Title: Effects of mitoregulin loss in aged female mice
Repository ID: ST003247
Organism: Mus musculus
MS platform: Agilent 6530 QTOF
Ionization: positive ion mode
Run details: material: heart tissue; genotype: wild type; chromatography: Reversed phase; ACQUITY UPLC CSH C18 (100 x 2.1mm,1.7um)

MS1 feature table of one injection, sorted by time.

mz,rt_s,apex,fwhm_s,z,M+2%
353.090,68,2.5e3,3,-,-
542.001,68,2.1e3,13,-,-
734.429,68,1.8e3,8,-,-
563.344,68,1.8e3,4,-,-
484.827,68,1.6e3,4,-,-
627.387,68,1.6e4,38,1,-
364.190,68,1.2e4,5,-,-
540.862,68,1.1e4,44,2,-
924.614,68,1.1e4,11,1,-
494.321,68,8.5e3,16,-,-
447.789,68,6.5e3,21,2,-
263.122,68,5.6e3,9,-,-
360.577,68,5.3e3,45,-,-
314.201,68,5.1e3,6,-,-
366.188,68,4.1e3,5,-,-
727.424,68,3.9e3,26,2,-
334.982,68,3.8e3,14,-,-
370.491,68,3.6e3,16,2,-
616.334,68,3.3e3,9,-,-
380.889,68,2.7e3,6,-,-
401.199,68,2.4e3,4,-,-
449.289,68,1.9e3,15,-,-
747.482,69,7.1e3,33,-,-
440.799,69,5.1e3,8,-,-
981.568,69,4.1e3,10,1,-
664.386,69,2.6e3,6,-,-
225.195,69,2.5e3,5,-,-
570.826,70,2.2e4,13,2,-
642.424,70,3.5e3,8,-,-
546.672,70,2.1e3,26,-,-
547.285,71,2.3e4,10,-,-
537.260,71,2.0e4,10,1,-
662.406,71,9.7e3,16,2,-
362.227,71,5.4e3,9,-,-
668.298,71,3.1e3,10,-,-
798.513,71,2.8e3,19,-,-
368.349,71,1.9e3,9,-,-
462.273,71,8.2e3,27,-,-
656.289,71,4.2e3,11,-,-
633.300,71,2.8e3,7,-,-
458.255,71,2.3e3,7,-,-
635.315,72,1.6e4,9,1,18
549.344,72,2.8e3,10,-,-
593.270,72,1.7e3,5,-,-
1140.641,73,8.0e3,11,1,26
483.251,73,5.9e3,16,1,-
709.306,73,2.3e3,9,-,-
677.327,73,2.2e3,7,-,-
277.105,73,6.7e3,5,-,-
127.039,73,4.9e3,14,-,-
1334.890,73,4.2e3,21,1,36
368.280,73,4.1e3,11,-,-
533.320,73,3.2e3,15,-,-
147.066,73,2.4e3,13,-,-
1323.802,73,1.9e3,9,1,-
285.289,73,1.7e3,7,-,-
135.080,74,2.0e4,16,-,-
1079.708,74,4.3e3,33,1,27
835.424,74,3.9e3,15,1,-
372.289,74,2.9e3,10,-,-
531.282,74,2.1e3,6,-,-
530.343,75,4.1e3,12,1,-
664.328,75,3.3e3,8,1,-
269.110,75,3.2e3,10,-,-
580.359,75,2.9e3,16,-,-
375.254,75,2.1e3,19,-,-
250.118,76,1.4e4,9,-,-
332.873,76,7.2e3,11,3,-
367.105,76,5.8e3,18,1,-
374.260,76,4.3e3,12,-,-
251.126,76,2.4e3,13,-,-
681.357,76,2.0e3,9,-,-
515.320,76,1.7e4,28,-,-
532.322,76,1.3e4,19,-,-
344.277,76,7.4e3,10,1,-
1309.788,76,5.0e3,10,1,34
136.083,76,2.4e3,16,-,-
476.268,77,6.4e3,18,-,-
894.569,77,6.3e3,18,1,-
448.282,77,4.4e3,15,-,-
145.049,77,1.9e3,13,-,-
819.001,77,1.8e3,17,2,-
288.289,78,8.3e3,19,1,-
256.224,78,3.4e3,10,-,-
486.288,78,2.6e3,18,-,-
388.300,78,1.8e3,5,-,-
459.250,78,1.3e4,22,-,-
796.989,78,1.2e4,19,1,-
437.940,78,2.8e3,9,-,-
661.385,78,2.7e3,10,-,-
797.518,79,1.2e4,34,-,-
212.152,79,2.6e3,26,-,-
477.276,79,1.8e3,16,-,-
531.662,80,1.3e4,21,3,-
409.342,80,4.8e3,12,1,-
751.529,80,1.7e3,14,-,-
676.425,81,2.1e3,17,2,-
375.768,81,2.2e4,15,2,-
557.361,81,3.4e3,17,2,-
532.666,81,3.0e3,19,-,-
